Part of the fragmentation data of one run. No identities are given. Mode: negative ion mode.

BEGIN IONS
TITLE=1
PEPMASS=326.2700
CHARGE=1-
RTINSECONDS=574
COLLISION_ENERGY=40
88.0392 999
300.9990 54
326.2704 885
END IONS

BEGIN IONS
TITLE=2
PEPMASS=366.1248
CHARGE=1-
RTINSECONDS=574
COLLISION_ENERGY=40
130.0875 32
184.0422 75
219.0807 120
232.0770 224
233.0876 75
247.0908 52
249.0816 22
260.0722 124
300.9988 134
366.1248 999
END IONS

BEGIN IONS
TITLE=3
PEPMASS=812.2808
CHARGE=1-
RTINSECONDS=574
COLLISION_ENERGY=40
112.9852 518
113.8976 262
157.0510 267
249.7498 299
254.7539 247
287.1098 257
300.9879 999
455.9863 272
END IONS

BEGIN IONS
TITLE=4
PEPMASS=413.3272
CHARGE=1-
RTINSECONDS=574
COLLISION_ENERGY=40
73.0428 46
112.9845 662
213.7529 358
277.2173 669
300.9828 206
345.2047 999
349.3157 188
393.0047 48
395.3170 559
END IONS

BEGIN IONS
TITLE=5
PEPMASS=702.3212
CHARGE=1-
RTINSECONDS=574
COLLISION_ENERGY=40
65.0024 286
112.9852 631
191.2306 303
217.2688 999
300.9994 713
305.0230 382
436.9352 292
636.2664 356
699.3513 361
END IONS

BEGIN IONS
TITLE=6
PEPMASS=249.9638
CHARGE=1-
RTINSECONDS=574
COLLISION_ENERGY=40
112.9846 973
113.9879 999
132.1412 42
END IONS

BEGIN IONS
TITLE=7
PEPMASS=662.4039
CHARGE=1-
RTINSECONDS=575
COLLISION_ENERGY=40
78.9585 131
152.9964 134
171.1018 479
213.9594 999
213.9854 315
279.2380 102
300.9708 148
301.0108 202
630.3817 144
662.4123 198
END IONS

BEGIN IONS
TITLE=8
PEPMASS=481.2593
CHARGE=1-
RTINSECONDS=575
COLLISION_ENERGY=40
78.9578 181
112.9843 21
152.9947 31
168.0425 31
214.0369 52
224.0688 66
225.0725 34
255.2328 459
256.2362 999
345.2036 23
END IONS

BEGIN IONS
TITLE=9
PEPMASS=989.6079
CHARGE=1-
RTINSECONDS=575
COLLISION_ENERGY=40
198.0788 117
216.2338 999
300.9761 258
301.0110 191
329.2367 201
350.7387 120
758.6034 122
END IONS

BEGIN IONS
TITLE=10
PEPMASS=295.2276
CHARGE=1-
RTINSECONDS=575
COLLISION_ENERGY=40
102.9885 92
114.9877 170
130.9827 406
158.9778 841
226.9684 152
227.2015 999
235.0029 49
266.9904 50
277.2221 59
295.2317 522
END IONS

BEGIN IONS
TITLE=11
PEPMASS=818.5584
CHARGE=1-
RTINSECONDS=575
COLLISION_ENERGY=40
71.9083 252
80.9640 292
116.9721 240
162.9167 249
281.3376 281
300.9453 372
301.0007 999
710.1199 252
END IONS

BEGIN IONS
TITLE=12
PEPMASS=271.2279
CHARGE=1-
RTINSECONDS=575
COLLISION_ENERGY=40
213.8144 66
223.2069 33
225.2222 527
253.2168 16
271.2280 999
END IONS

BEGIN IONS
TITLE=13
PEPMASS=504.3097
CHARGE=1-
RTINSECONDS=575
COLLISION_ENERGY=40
78.9579 144
152.9970 29
168.0448 31
224.0693 89
242.0836 30
279.1843 28
279.2013 41
279.2330 999
300.9784 62
504.3102 568
END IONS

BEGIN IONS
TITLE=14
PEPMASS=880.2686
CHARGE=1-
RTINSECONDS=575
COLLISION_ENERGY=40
62.5597 323
112.9855 313
233.3569 112
300.9798 999
710.3270 330
END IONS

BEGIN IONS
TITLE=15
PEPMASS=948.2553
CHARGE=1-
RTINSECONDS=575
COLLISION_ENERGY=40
70.0450 67
112.9853 166
120.8587 83
214.1165 272
214.1421 999
248.9635 102
300.9997 285
419.7527 80
469.0615 90
END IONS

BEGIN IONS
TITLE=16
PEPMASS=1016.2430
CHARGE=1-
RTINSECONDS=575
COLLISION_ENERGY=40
112.9852 489
300.9659 422
301.0077 999
304.7686 287
342.7519 241
388.9238 244
485.0268 243
533.9175 271
710.2895 313
710.4052 308
END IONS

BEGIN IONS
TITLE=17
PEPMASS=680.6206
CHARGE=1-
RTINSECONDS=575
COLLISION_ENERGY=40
117.0926 79
134.9291 89
139.9439 68
253.2186 88
281.0599 84
300.9941 851
337.3526 293
383.3573 144
566.9659 81
680.6228 999
END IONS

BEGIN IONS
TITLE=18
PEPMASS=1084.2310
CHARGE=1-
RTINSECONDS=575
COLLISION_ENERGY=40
112.9852 286
263.2397 169
300.9647 512
301.0081 999
443.5117 163
463.8354 157
523.7568 182
537.8362 153
628.6835 170
711.0970 344
END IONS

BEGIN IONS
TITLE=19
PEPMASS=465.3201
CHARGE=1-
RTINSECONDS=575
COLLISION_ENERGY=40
70.0373 38
141.1281 41
209.1923 42
213.9716 44
214.0402 69
214.0787 230
214.1161 87
300.9872 88
333.3196 47
397.3317 999
END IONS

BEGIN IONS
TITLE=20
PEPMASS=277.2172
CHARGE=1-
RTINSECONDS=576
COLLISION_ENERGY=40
59.0130 11
80.9739 8
188.9974 6
192.9916 13
217.2489 5
228.9918 6
233.1950 6
236.9992 6
256.9859 10
277.2174 999
END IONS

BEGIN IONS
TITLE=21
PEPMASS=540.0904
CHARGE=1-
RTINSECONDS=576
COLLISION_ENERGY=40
78.9579 80
152.9965 37
224.0694 80
255.2036 34
255.2328 999
300.9954 77
480.3095 732
END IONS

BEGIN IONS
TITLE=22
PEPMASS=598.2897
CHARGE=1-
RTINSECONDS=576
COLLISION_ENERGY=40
102.9558 999
170.0087 118
175.9588 103
300.9816 666
317.7040 105
368.7292 114
410.7705 129
END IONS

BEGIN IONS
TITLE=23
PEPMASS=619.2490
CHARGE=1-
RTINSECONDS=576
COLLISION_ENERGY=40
69.0756 256
70.0046 283
135.0917 346
300.9844 999
307.6722 394
END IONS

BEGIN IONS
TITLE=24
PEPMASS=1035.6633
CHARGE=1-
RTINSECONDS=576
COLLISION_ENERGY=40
78.9583 117
119.9356 59
220.0980 313
255.2331 839
300.9893 77
356.1740 69
480.3096 999
540.3342 178
987.4990 81
1007.0831 74
END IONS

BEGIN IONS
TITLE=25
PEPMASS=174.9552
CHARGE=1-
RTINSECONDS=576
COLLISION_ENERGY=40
118.9651 300
146.9601 999
160.9758 51
174.9552 161
END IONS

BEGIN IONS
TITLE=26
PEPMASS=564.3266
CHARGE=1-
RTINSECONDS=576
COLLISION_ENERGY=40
56.0341 34
78.9581 162
224.0727 87
253.0953 41
279.2330 937
281.2481 257
282.2521 469
300.9730 192
301.0165 96
504.3097 999
END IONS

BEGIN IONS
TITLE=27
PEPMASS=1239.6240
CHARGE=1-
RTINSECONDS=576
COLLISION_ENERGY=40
112.9846 979
179.1489 103
180.9721 163
204.8858 73
248.9595 254
300.9946 999
647.7983 83
714.0821 245
836.5314 80
1005.3911 95
END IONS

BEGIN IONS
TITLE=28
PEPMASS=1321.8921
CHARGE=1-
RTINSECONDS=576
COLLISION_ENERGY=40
159.1427 151
255.2339 892
273.9843 146
279.2335 576
299.2065 157
300.9762 831
301.0364 350
480.3102 999
766.5425 742
END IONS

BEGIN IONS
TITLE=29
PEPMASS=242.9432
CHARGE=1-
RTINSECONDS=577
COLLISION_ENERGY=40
78.9584 21
118.9650 129
146.9602 704
160.9779 25
174.9309 28
174.9554 999
194.9893 21
202.9948 35
223.0023 24
END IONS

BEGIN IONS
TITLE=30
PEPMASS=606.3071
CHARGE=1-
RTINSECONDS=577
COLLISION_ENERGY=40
50.8781 69
62.5924 89
62.5955 148
110.9746 999
141.4083 74
150.6064 76
175.4603 69
300.6414 72
300.9867 711
537.0721 88
END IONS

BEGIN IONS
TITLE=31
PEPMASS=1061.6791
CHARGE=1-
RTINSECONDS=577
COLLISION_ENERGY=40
97.9512 92
184.1501 85
240.9521 92
300.9764 999
301.0199 333
717.0657 320
END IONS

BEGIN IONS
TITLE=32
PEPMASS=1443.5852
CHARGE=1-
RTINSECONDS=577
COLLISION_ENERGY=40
112.9834 356
137.1486 97
248.9605 134
300.9911 999
567.3124 114
711.2180 304
1092.1583 110
END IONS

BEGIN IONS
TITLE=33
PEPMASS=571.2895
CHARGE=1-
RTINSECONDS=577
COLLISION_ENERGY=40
66.0016 48
78.9580 296
96.9691 64
152.9948 412
241.0143 188
255.2331 518
300.9732 47
301.0046 55
307.0081 50
571.2891 999
END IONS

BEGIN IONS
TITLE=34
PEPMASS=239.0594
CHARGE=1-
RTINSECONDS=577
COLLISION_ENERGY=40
74.9903 41
91.0210 74
102.9557 214
149.0101 36
178.9933 25
190.9931 28
199.0018 27
218.9884 30
223.0281 999
END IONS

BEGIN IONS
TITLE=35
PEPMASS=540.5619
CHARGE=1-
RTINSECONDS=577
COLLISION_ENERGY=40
78.9579 110
152.9973 33
224.0693 66
255.1895 27
255.2050 33
255.2330 906
300.9682 41
301.0126 48
480.1978 24
480.3098 999
END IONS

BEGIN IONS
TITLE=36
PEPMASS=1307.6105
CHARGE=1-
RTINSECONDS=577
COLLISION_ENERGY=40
100.9334 136
112.9846 999
180.9724 295
248.9598 457
300.9691 736
301.0129 657
310.6749 150
580.8112 135
682.4246 140
712.6373 503
END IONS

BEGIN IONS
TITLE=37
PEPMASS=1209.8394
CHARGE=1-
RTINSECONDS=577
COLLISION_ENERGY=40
152.9935 92
255.2328 569
279.2330 627
293.9006 80
300.9837 334
354.0751 80
445.0047 90
714.5067 999
1021.8622 78
1144.0103 78
END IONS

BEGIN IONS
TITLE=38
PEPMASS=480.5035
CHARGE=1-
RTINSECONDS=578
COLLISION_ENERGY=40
78.9579 116
152.9952 21
168.0426 28
224.0690 76
255.2330 999
300.9895 30
END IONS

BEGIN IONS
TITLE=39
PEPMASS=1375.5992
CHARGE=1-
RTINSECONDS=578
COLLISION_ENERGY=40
102.0155 165
112.9845 999
201.7906 185
221.2055 187
248.9601 629
300.9673 468
301.0092 874
316.9500 256
709.7108 460
END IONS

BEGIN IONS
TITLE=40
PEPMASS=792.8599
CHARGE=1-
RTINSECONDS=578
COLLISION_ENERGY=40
214.2340 999
301.0062 222
433.2138 73
509.1300 65
END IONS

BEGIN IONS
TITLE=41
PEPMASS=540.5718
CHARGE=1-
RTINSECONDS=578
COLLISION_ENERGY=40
78.9579 84
152.9966 30
168.0437 20
215.7478 30
224.0691 74
255.1888 25
255.2039 22
255.2329 897
480.3096 999
END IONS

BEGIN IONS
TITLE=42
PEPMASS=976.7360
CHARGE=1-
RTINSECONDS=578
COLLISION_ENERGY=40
78.9582 180
239.0113 82
255.2328 427
279.2323 999
300.9609 127
301.0022 633
588.6973 80
711.3204 152
921.2475 90
976.7383 660
END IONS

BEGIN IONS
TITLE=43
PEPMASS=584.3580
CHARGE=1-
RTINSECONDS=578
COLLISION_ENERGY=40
89.0232 999
174.9558 140
175.9603 105
242.9473 88
255.2380 91
300.9719 316
301.0151 240
324.3672 84
480.3145 137
538.5286 96
END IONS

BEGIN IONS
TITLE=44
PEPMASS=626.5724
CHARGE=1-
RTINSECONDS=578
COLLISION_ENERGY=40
100.8718 59
115.9206 152
123.0581 55
130.9440 67
202.9977 58
267.2372 69
281.2845 294
300.9812 176
327.2953 162
626.5739 999
END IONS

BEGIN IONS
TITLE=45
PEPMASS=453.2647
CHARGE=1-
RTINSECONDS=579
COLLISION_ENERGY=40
112.9845 554
135.0443 46
152.0472 43
179.0345 72
180.9724 130
205.0504 62
206.0579 270
248.9604 207
425.2690 41
453.2649 999
END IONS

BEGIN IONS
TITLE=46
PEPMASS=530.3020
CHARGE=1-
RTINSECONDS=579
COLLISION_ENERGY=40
78.9581 123
124.0078 29
212.8132 25
213.7598 396
224.0718 67
255.2046 35
255.2327 969
300.9966 123
305.2493 42
480.3093 999
END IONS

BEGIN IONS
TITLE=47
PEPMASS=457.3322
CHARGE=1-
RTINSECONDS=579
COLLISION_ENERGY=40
213.8862 318
213.9128 402
227.1457 61
274.8382 45
301.0093 134
406.2946 85
411.3337 55
421.3112 654
439.3294 173
457.3348 999
END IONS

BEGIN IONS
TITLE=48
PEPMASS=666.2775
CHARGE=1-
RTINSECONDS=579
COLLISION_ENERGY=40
102.9562 267
184.0406 407
300.9769 999
301.0193 301
305.3536 184
337.9971 193
547.0745 189
END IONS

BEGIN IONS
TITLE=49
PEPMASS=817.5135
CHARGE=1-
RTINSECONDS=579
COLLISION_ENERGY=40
80.9646 999
94.9000 421
184.2197 374
217.9974 388
300.9678 884
301.0202 710
323.1742 372
436.8118 467
711.0261 435
792.1897 470
END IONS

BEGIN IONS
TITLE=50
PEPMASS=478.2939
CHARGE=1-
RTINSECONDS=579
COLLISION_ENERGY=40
78.9578 152
140.0127 65
152.9963 50
196.0405 75
236.7938 25
281.2487 999
300.9727 202
301.0167 107
323.3623 25
478.2938 611
END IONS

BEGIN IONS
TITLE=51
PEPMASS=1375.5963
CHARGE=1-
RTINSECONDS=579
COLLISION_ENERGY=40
112.9837 451
248.9594 329
267.8657 146
300.9632 307
301.0063 999
316.9472 208
711.6773 345
711.8217 295
1324.5806 161
END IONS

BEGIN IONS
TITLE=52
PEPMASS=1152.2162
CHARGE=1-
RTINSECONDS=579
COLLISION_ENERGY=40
112.9860 962
134.0164 267
158.1810 298
248.9633 293
300.9672 538
301.0095 999
316.9533 332
405.2089 310
509.4548 339
END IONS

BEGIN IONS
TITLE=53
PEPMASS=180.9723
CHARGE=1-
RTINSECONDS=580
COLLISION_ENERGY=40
59.0126 26
71.0127 26
89.0233 29
101.0234 30
112.9845 999
149.0087 31
166.0263 21
END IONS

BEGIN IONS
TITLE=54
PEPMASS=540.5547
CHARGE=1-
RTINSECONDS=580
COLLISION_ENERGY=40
78.9579 112
152.9966 28
168.0444 24
224.0684 61
255.2329 849
300.9861 59
480.3095 999
END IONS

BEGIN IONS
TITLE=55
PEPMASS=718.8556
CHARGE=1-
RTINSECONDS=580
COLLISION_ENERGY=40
53.9273 123
255.2362 223
256.2397 270
300.9907 999
393.1609 144
710.9473 260
END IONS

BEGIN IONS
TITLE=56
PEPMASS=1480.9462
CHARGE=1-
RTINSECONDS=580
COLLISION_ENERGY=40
143.8119 218
255.2327 347
301.0064 999
480.3096 438
613.1603 236
710.3091 522
END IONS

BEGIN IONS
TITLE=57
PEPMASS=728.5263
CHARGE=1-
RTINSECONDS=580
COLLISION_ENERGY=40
78.9582 635
131.1516 529
269.2528 999
279.2385 820
300.9647 826
301.0126 915
335.1080 524
578.7938 612
728.5286 567
END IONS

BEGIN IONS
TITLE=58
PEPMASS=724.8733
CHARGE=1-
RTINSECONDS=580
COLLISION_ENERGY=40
51.9327 117
112.9856 219
215.9329 999
215.9584 289
248.8120 126
301.0004 289
306.7666 127
327.6684 125
492.1678 137
585.5132 139
END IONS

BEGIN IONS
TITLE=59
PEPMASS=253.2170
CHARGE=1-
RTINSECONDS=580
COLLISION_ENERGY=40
80.0180 7
97.0702 8
116.9954 9
150.0303 7
166.9931 14
185.0031 8
204.9921 19
212.9986 11
232.9865 32
253.2174 999
END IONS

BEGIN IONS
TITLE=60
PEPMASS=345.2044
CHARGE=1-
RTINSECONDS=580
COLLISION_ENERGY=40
161.9404 20
213.1795 20
260.8920 20
264.9901 28
277.2172 999
300.9957 81
324.9980 33
345.2050 570
END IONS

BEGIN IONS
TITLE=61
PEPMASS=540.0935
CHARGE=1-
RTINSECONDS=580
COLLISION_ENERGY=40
78.9579 81
168.0444 23
224.0719 54
255.2049 24
255.2330 642
300.9797 142
480.3094 999
END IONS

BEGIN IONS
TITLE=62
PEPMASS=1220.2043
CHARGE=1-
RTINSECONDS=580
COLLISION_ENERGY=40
112.9839 437
168.7974 270
184.1730 326
300.9689 779
301.0123 999
630.0911 256
END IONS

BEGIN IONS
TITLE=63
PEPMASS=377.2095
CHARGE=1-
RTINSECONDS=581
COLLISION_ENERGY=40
78.9582 45
104.9527 216
112.9856 36
152.9953 197
240.9324 59
241.2173 999
300.9873 303
309.1762 37
336.9991 36
377.2149 211
END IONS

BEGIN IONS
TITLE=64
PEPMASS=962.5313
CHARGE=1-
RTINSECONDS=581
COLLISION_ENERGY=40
77.0978 447
87.9346 572
106.1320 467
261.9778 471
300.9647 999
301.0126 995
710.6144 482
758.9490 621
856.0643 535
END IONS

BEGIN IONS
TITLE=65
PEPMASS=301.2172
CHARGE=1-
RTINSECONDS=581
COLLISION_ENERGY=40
112.9855 15
136.9325 22
164.9284 46
176.9975 21
197.0051 22
240.9902 23
252.9922 19
260.9989 16
281.0077 26
301.2173 999
END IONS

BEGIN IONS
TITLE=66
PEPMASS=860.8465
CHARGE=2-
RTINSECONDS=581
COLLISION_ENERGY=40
152.9949 413
216.2773 371
223.0006 234
241.0117 633
242.0153 123
279.2331 877
280.2362 495
281.2487 999
282.2516 629
297.0380 74
END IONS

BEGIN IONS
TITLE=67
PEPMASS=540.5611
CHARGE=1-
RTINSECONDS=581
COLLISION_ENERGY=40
78.9579 100
152.9968 23
168.0443 32
224.0690 69
255.1889 23
255.2040 29
255.2329 896
301.0005 36
480.2351 32
480.3094 999
END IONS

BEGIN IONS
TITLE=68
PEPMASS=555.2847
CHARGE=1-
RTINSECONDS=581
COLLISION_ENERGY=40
57.0889 43
79.9562 49
80.9640 278
225.0096 99
235.7875 55
275.8442 53
300.9945 145
496.6526 51
555.2847 999
END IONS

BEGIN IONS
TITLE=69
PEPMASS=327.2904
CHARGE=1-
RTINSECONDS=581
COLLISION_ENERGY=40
76.9638 20
88.0397 25
102.9476 95
146.9375 116
190.9308 72
238.9969 20
281.2885 35
286.9983 29
300.9949 209
327.2906 999
END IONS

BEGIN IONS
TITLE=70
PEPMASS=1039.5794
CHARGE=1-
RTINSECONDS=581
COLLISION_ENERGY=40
175.0768 292
190.1005 262
247.1720 308
291.1612 261
301.0019 705
573.5576 184
652.1793 198
734.0186 172
798.7252 177
1039.5731 999
END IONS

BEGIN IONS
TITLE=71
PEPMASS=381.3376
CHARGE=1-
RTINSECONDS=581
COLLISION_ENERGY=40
96.9584 23
174.9568 22
176.9598 37
222.0468 22
300.9908 188
335.3323 352
335.3750 33
340.9894 31
346.0127 25
381.3385 999
END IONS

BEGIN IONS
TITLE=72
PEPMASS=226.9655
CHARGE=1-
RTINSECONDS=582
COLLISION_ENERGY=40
86.9934 131
102.9885 112
114.9878 160
130.9826 843
142.9934 122
158.9777 999
163.0002 97
178.9944 135
181.0726 77
206.9897 111
END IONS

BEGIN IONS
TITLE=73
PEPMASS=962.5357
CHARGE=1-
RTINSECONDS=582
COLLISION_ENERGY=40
112.9854 333
125.9514 232
300.9877 999
306.1974 228
322.1949 223
485.4165 252
883.7262 218
END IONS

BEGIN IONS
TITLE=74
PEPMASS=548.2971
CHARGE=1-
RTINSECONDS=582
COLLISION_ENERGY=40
78.9584 189
142.9335 56
213.9491 978
213.9739 101
234.9084 64
255.2323 999
300.9868 299
480.3083 954
548.3021 137
END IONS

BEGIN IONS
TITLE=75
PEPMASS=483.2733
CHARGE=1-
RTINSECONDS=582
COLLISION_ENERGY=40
78.9578 133
152.9950 204
255.2330 999
256.2363 167
257.2397 133
258.2435 122
279.2324 131
300.9832 193
415.2310 106
483.2804 577
END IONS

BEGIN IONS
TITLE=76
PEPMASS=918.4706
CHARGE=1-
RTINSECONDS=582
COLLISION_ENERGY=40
301.0018 999
404.8970 196
488.0008 185
641.7753 175
710.0608 255
714.5124 186
END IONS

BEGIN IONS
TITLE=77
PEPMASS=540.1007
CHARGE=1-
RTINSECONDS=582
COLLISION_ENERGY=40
78.9579 97
168.0439 20
224.0711 46
255.2330 707
300.9969 98
480.3099 999
END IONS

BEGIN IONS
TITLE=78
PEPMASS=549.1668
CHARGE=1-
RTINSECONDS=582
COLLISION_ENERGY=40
112.9846 999
180.9747 138
211.2451 131
255.2352 196
256.2398 341
277.2198 322
300.9722 273
301.0126 223
345.2101 512
481.3173 281
END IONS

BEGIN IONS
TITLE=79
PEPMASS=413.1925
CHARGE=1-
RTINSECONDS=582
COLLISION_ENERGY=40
64.9180 56
93.0429 59
99.9257 67
112.9847 330
178.1649 64
214.1502 999
277.2172 364
300.9678 123
301.0095 187
345.2046 555
END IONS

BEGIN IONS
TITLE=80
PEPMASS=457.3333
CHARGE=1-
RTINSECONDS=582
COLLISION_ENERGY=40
109.0662 197
112.9846 969
167.0363 100
214.1060 132
214.1405 457
214.1804 143
253.2168 820
321.2045 999
421.3112 440
457.3336 762
END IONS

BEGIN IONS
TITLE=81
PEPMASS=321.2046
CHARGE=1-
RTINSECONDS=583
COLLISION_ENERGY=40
253.2174 999
300.9915 49
321.2050 524
END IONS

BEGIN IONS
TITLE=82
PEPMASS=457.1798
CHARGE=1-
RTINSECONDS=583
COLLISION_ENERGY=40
109.0660 167
112.9845 919
215.0975 186
215.1236 506
248.2403 59
253.2170 813
300.9845 191
321.2044 999
339.8314 66
421.3198 200
END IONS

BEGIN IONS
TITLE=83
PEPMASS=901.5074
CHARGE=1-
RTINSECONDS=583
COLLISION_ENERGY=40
103.9390 243
124.0151 219
300.9770 999
610.6951 257
622.8329 246
854.4794 239
END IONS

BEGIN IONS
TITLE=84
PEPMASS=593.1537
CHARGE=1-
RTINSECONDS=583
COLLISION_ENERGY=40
112.9844 999
180.9741 203
248.9628 133
253.2167 386
300.9742 105
301.0110 66
315.0504 70
321.2043 519
389.1949 147
457.1843 98
END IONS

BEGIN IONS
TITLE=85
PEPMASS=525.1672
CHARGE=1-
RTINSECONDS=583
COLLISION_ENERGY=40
112.9844 999
180.9734 92
214.8113 426
248.9630 61
253.2173 418
300.9681 73
301.0073 78
321.2049 579
389.1988 110
457.3385 62
END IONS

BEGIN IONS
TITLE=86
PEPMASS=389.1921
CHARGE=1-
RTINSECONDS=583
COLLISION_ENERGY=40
61.0273 50
108.9717 57
112.9845 778
204.0385 69
221.2016 57
253.2170 800
300.9612 134
301.0027 415
321.2044 999
END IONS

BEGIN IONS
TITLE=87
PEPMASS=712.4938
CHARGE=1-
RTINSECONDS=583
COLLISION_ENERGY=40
78.9583 378
152.9958 376
163.0567 239
253.2197 689
255.2354 504
279.2376 732
300.9755 999
301.0167 350
642.9633 249
712.5029 817
END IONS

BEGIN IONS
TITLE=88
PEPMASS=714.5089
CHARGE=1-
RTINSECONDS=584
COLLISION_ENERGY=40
78.9579 310
152.9949 357
255.2329 999
279.2323 79
300.9973 72
458.2697 36
714.5084 566
END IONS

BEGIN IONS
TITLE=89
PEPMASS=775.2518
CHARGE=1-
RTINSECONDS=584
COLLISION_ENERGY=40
56.0008 243
114.0939 230
255.2373 287
300.9727 999
301.0155 579
464.0092 280
571.3030 333
591.5909 245
710.7708 253
710.9016 477
END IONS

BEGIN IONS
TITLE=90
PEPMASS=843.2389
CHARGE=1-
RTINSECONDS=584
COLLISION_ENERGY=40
59.0129 94
214.8858 999
300.9795 227
381.2018 79
456.5103 68
496.6556 74
542.6658 76
600.8955 76
END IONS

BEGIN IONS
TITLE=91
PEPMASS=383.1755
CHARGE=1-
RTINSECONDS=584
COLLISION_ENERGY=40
110.9746 224
118.9654 90
146.9617 61
160.9758 126
178.9647 113
253.2200 60
300.9904 137
353.1647 126
355.1863 52
383.1754 999
END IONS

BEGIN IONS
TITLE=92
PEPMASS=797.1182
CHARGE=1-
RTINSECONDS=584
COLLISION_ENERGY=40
59.0130 112
112.9855 86
213.7874 999
213.8139 455
300.9909 398
301.2205 112
436.0839 99
585.8934 93
END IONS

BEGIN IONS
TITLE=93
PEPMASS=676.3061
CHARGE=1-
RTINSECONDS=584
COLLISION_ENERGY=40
112.9843 999
142.1037 108
180.9746 164
300.9987 738
END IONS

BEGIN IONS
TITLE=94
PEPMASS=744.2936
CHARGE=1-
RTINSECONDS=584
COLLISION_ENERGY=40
112.9858 466
178.8070 145
181.8425 138
235.8034 134
235.8311 139
255.2366 174
281.2538 528
300.9881 999
710.8091 221
729.4169 148
END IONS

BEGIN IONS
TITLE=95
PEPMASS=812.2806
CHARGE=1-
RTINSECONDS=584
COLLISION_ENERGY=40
97.0550 126
112.9855 295
142.8693 116
170.9214 135
300.9823 999
508.2422 135
634.9767 146
710.9133 259
END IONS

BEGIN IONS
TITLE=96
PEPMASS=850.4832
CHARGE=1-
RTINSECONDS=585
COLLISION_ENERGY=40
62.0528 98
215.9950 227
216.0201 999
300.9668 100
300.9998 232
358.9448 105
697.4283 122
END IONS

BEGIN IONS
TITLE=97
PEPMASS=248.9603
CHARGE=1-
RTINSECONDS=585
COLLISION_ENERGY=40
112.9844 999
180.9726 40
214.0450 58
END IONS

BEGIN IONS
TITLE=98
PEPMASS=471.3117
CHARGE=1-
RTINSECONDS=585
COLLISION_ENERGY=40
83.0495 145
109.0660 204
112.9852 92
125.0609 129
300.9722 377
301.0151 254
355.3071 226
382.7511 73
427.3225 298
471.3114 999
END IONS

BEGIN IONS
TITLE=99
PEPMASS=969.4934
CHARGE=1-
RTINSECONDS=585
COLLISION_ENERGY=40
83.9963 68
214.1578 999
214.1828 199
292.3259 91
301.0019 293
END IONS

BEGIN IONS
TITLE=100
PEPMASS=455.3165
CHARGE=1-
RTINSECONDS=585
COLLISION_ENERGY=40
107.0501 147
109.0648 763
112.9845 512
114.9902 179
248.9614 99
250.9670 130
300.9977 265
301.2577 222
411.3309 123
455.3193 999
END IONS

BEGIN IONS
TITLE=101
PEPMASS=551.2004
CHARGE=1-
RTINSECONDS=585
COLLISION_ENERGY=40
78.9584 79
152.9950 323
213.7718 60
227.0345 37
255.2330 896
279.2331 396
300.9969 132
415.2257 174
483.2114 81
483.2746 999
END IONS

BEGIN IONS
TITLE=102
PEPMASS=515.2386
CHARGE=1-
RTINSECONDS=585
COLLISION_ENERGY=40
118.9665 41
146.9603 395
174.9554 999
217.1193 129
242.9433 429
279.2328 200
300.9705 24
301.0037 25
310.9292 120
447.2525 162
END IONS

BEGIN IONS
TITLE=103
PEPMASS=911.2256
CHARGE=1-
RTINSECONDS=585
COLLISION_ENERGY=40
187.1865 226
213.0204 189
300.9627 406
301.0060 999
347.0240 203
415.2285 212
499.7560 231
574.0059 203
709.8366 386
719.8452 215
END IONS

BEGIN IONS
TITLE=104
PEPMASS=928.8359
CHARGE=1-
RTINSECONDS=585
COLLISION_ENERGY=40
233.0469 271
300.9818 999
301.0464 283
322.0350 310
517.8640 276
880.1206 261
END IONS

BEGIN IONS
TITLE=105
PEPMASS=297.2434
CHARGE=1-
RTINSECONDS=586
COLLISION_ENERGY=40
132.9816 16
149.0105 44
160.9779 32
228.9921 26
251.2382 255
256.9880 36
264.9896 22
276.9923 21
279.2359 21
297.2436 999
END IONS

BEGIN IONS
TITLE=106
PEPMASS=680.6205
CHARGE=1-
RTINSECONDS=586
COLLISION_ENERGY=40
64.9372 70
192.2347 70
215.0529 752
215.0783 138
289.1682 82
300.9774 128
337.3530 287
383.3593 220
680.6212 999
END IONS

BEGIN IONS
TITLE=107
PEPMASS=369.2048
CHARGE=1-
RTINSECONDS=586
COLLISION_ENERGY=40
164.9269 31
215.0350 48
215.0617 26
301.2174 999
369.2048 609
END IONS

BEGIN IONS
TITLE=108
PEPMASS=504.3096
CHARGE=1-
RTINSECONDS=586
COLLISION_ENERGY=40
56.0339 34
78.9579 151
168.0437 35
182.9564 22
224.0715 69
279.2330 999
301.0016 154
307.2690 46
504.3099 554
END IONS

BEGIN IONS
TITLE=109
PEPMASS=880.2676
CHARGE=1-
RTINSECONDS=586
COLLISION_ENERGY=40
84.1114 65
214.2704 999
247.9937 69
263.1934 65
300.9851 276
419.6837 67
696.2914 65
END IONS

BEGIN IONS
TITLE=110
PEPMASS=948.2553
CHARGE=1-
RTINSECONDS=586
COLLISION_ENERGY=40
122.9358 277
255.1357 368
301.0027 999
574.6976 386
END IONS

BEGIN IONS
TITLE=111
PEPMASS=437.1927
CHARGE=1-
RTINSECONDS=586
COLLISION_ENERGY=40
112.9858 195
146.9620 64
164.9285 112
174.9577 113
232.9172 90
266.2628 58
300.9804 113
301.2172 985
369.2045 999
389.8305 63
END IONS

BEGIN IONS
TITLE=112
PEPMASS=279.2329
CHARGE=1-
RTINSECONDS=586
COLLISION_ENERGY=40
278.9904 5
279.1633 14
279.1833 23
279.2006 33
279.2330 999
END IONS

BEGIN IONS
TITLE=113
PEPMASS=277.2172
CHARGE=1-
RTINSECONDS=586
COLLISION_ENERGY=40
135.8341 15
192.9908 25
194.1480 14
199.9161 13
216.9927 29
228.9915 31
236.9993 22
256.9834 16
277.2173 999
END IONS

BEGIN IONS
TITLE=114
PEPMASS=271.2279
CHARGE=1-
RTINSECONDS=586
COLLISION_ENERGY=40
187.0011 30
190.9940 36
202.9937 40
204.9901 42
223.0006 35
225.2223 432
230.9881 56
234.9392 25
250.9950 58
271.2280 999
END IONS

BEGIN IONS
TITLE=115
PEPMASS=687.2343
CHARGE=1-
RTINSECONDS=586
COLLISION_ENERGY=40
78.9581 180
112.9849 280
152.9957 231
255.2355 473
279.2357 241
281.2506 193
300.9826 999
415.2274 180
483.2113 203
483.2803 387
END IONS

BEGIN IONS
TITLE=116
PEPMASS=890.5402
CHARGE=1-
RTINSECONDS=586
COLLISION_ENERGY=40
97.9734 203
153.1429 221
160.8305 232
300.9312 230
300.9915 999
312.1945 204
437.3992 196
730.4626 227
END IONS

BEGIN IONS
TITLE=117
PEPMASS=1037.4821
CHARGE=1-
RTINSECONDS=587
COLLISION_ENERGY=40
94.9806 464
114.9417 323
215.9286 480
300.9684 999
301.0104 919
541.9749 417
612.5095 395
629.7142 411
END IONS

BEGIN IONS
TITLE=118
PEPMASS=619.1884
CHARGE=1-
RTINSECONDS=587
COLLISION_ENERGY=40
78.9581 146
112.9854 308
152.9963 269
162.1364 107
255.2319 789
279.2335 675
300.9854 999
415.2318 350
483.2136 273
483.2797 948
END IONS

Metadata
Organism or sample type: Triticum aestivum
MS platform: Thermo Q Exactive HF-X Orbitrap
Study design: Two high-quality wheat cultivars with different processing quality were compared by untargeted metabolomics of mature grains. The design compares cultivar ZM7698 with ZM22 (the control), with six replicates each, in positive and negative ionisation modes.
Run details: material: grain; strain: Zhoumai 22; extract: 80% methanol; method: negative polarity, C18; cultivar: ZM22
Dataset: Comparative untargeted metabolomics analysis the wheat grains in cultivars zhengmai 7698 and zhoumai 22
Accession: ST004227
